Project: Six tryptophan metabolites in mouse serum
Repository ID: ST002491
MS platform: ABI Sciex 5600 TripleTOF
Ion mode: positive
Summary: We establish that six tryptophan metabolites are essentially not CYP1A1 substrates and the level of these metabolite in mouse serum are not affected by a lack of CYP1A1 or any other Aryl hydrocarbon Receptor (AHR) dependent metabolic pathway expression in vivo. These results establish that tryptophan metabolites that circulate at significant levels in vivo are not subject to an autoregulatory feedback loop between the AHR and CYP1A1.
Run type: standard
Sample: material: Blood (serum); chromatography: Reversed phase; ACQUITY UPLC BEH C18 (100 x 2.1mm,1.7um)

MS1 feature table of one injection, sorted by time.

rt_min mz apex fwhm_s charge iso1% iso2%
15.92 392.231 6.3e2 21 - - -
15.96 892.592 1.4e3 116 - - -
15.96 827.053 1.2e3 40 - - -
15.96 762.506 1.1e3 38 - - -
15.96 783.097 9.7e2 24 - - -
15.96 796.530 9.6e2 26 - - -
15.96 771.605 7.4e2 19 - - -
16.00 90.507 5.6e2 19 - - -
16.04 871.548 1.2e3 7 - - -
16.08 911.494 1.3e3 14 - - -
16.08 827.559 1.3e3 36 - - -
16.08 636.389 1.2e3 21 - - -
16.08 802.047 1.2e3 33 - - -
16.08 404.285 1.1e3 36 - - -
16.08 435.774 1.0e3 19 - - -
16.08 643.282 8.3e2 19 - - -
16.12 846.527 1.2e3 19 - - -
16.12 825.573 1.1e3 12 - - -
16.12 754.536 8.1e2 12 - - -
16.12 728.551 6.3e2 19 - - -
16.16 851.565 8.5e2 19 - - -
16.16 319.160 7.6e2 17 - - -
16.20 869.536 1.4e3 10 - - -
16.20 404.783 7.5e2 17 - - -
16.24 900.478 1.4e3 17 - - -
16.24 930.474 1.1e3 12 - - -
16.24 228.196 1.0e3 152 - - -
16.24 894.610 9.6e2 17 - - -
16.24 665.449 8.3e2 17 - - -
16.24 438.374 7.6e2 21 - - -
16.28 875.571 1.3e3 24 - - -
16.28 788.552 1.2e3 26 - - -
16.28 795.560 1.1e3 10 - - -
16.28 420.259 1.0e3 17 - - -
16.28 748.579 9.4e2 26 - - -
16.32 848.034 1.2e3 12 - - -
16.32 625.520 9.2e2 38 - - -
16.32 815.067 8.5e2 21 - - -
16.36 896.567 1.2e3 10 - - -
16.36 408.253 1.2e3 40 - - -
16.36 813.065 1.1e3 19 - - -
16.36 805.999 9.1e2 21 - - -
16.36 434.749 8.1e2 26 - - -
16.39 351.215 1.3e3 26 - - -
16.39 779.534 1.2e3 19 - - -
16.39 182.962 1.2e3 211 - - -
16.39 814.035 1.1e3 29 - - -
16.39 636.386 1.0e3 36 - - -
16.39 406.752 9.5e2 17 - - -
16.39 813.041 9.4e2 45 - - -
16.43 929.487 1.3e3 26 - - -
16.47 827.052 1.3e3 38 - - -
16.47 833.521 1.1e3 12 - - -
16.47 825.051 9.8e2 17 - - -
16.51 283.264 1.2e3 26 - - -
16.51 799.034 7.9e2 36 - - -
16.55 806.064 1.3e3 43 - - -
16.55 782.118 7.7e2 24 - - -
16.55 716.444 6.2e2 14 - - -
16.59 776.588 1.4e3 38 - - -
16.59 363.183 9.5e2 40 - - -
16.63 795.623 9.3e2 31 - - -
16.67 650.440 1.2e3 14 - - -
16.67 839.047 9.2e2 17 - - -
16.71 806.026 1.3e3 10 - - -
16.71 786.526 1.3e3 17 - - -
16.71 391.772 1.3e3 17 - - -
16.71 791.057 1.2e3 19 - - -
16.71 899.507 1.0e3 21 - - -
16.71 907.493 9.4e2 19 - - -
16.71 898.459 9.0e2 31 - - -
16.71 858.580 8.7e2 12 - - -
16.79 433.748 1.4e3 29 - - -
16.83 351.216 1.4e3 17 - - -
16.83 419.756 1.2e3 24 - - -
16.83 857.568 8.3e2 21 - - -
16.87 846.599 1.3e3 33 - - -
16.87 931.572 1.1e3 19 - - -
16.91 124.087 1.2e3 33 - - -
16.91 832.494 1.1e3 21 - - -
16.91 898.578 1.1e3 12 - - -
16.91 658.510 9.6e2 10 - - -
16.91 806.396 6.5e2 29 - - -
16.95 865.527 1.4e3 14 - - -
16.95 435.773 1.2e3 19 - - -
16.99 476.311 1.4e3 17 - - -
16.99 765.519 1.4e3 31 - - -
16.99 370.353 1.3e3 21 - - -
16.99 763.592 1.3e3 19 - - -
16.99 857.586 1.1e3 14 - - -
16.99 625.515 8.0e2 21 - - -
16.99 398.388 6.4e2 40 - - -
17.03 891.528 1.3e3 24 - - -
17.03 858.608 9.1e2 26 - - -
17.03 441.213 6.5e2 21 - - -
17.03 904.479 5.8e2 14 - - -
17.07 803.052 1.3e3 14 - - -
17.07 853.619 1.1e3 17 - - -
17.07 421.755 1.0e3 36 - - -
17.07 150.128 4.5e2 19 - - -
17.11 870.541 1.3e3 24 - - -
17.11 809.033 1.3e3 24 - - -
17.11 431.252 1.0e3 48 - - -
17.15 880.473 1.1e3 38 - - -
17.15 126.960 1.1e3 21 - - -
17.15 465.379 8.8e2 14 - - -
17.15 136.110 4.3e2 21 - - -
17.23 876.602 1.2e3 26 - - -
17.23 766.579 1.0e3 14 - - -
17.27 896.535 1.1e3 17 - - -
17.27 816.048 9.1e2 17 - - -
17.27 690.468 8.4e2 17 - - -
17.31 807.636 1.2e3 12 - - -
17.31 743.581 1.2e3 10 - - -
17.31 182.962 1.1e3 19 - - -
17.31 90.507 4.9e2 14 - - -
17.34 85.941 5.4e2 17 - - -
17.38 809.655 1.4e3 19 - - -
17.38 480.334 1.3e3 17 - - -
17.38 848.580 1.1e3 17 - - -
17.38 143.958 6.7e2 19 - - -
17.42 842.517 1.3e3 12 - - -
17.42 742.542 1.1e3 21 - - -
17.42 804.054 1.0e3 40 - - -
17.42 836.543 9.2e2 26 - - -
17.46 87.936 4.9e2 17 - - -
17.50 785.034 1.3e3 19 - - -
17.50 492.342 1.1e3 26 - - -
17.50 338.167 9.7e2 29 - - -
17.54 840.499 1.4e3 17 - - -
17.54 213.109 1.2e3 7 - - -
17.54 84.994 8.7e2 17 - - -
17.58 78.999 3.2e2 14 - - -
17.66 398.381 8.0e2 19 - - -
17.66 100.956 5.5e2 14 - - -
17.70 108.081 1.4e3 12 - - -
17.78 60.045 8.8e2 24 - - -
17.82 226.180 8.2e2 14 - - -
17.86 805.013 1.2e3 14 - - -
17.86 118.086 4.0e2 57 - - -
17.90 767.574 9.1e2 19 - - -
17.90 758.052 8.0e2 14 - - -
17.98 99.969 4.0e2 48 - - -
18.06 143.960 1.2e3 12 - - -
18.06 69.994 4.9e2 14 - - -
18.14 397.182 1.4e3 57 - - -
18.14 85.940 7.8e2 24 - - -
18.14 213.109 6.9e2 24 - - -
18.14 384.230 6.4e2 67 - - -
18.18 724.529 1.4e3 26 - - -
18.18 808.528 1.0e3 21 - - -
18.22 804.049 1.2e3 14 - - -
18.22 906.568 8.8e2 26 - - -
18.26 90.507 4.2e2 19 - - -
18.30 108.081 6.8e2 10 - - -
18.30 115.965 4.7e2 31 - - -
18.33 100.957 4.8e2 24 - - -
18.37 797.516 1.2e3 10 - - -
18.37 676.455 1.1e3 21 - - -
18.37 98.960 1.1e3 24 - - -
18.37 60.045 7.1e2 45 - - -
18.41 126.966 1.2e3 12 - - -
18.41 182.961 8.4e2 19 - - -
18.41 740.523 7.9e2 12 - - -
18.41 69.994 7.9e2 17 - - -
18.57 383.365 1.1e3 17 - - -
18.57 118.086 4.8e2 19 - - -
18.65 815.538 1.3e3 17 - - -
18.65 813.529 9.4e2 12 - - -
18.69 309.129 1.2e3 17 - - -
18.73 806.051 8.3e2 19 - - -
18.73 389.986 4.3e2 19 - - -
18.77 313.163 1.2e3 14 - - -
18.77 749.583 9.0e2 26 - - -
18.77 108.081 7.6e2 26 - - -
18.77 67.022 7.2e2 19 - - -
18.77 98.000 5.8e2 26 - - -
18.77 100.959 5.5e2 14 - - -
18.81 726.540 9.8e2 17 - - -
18.81 126.961 9.0e2 21 - - -
18.85 771.080 8.1e2 17 - - -
18.85 313.901 7.8e2 14 - - -
18.85 55.012 2.7e2 17 - - -
18.89 141.959 3.5e2 21 - - -
18.97 874.584 1.3e3 17 - - -
18.97 331.210 9.3e2 14 - - -
18.97 213.107 8.5e2 24 - - -
19.01 397.185 1.4e3 14 - - -
19.01 828.011 1.3e3 21 - - -
19.05 820.531 1.3e3 26 - - -
19.05 738.507 1.2e3 45 - - -
19.05 824.547 1.0e3 19 - - -
19.09 126.962 8.2e2 10 - - -
19.09 90.506 2.8e2 33 - - -
19.13 403.273 1.3e3 17 - - -
19.13 303.221 1.2e3 17 - - -
19.17 808.031 1.1e3 12 - - -
19.17 124.087 8.6e2 21 - - -
19.17 182.962 8.2e2 40 - - -
19.17 60.045 7.8e2 29 - - -
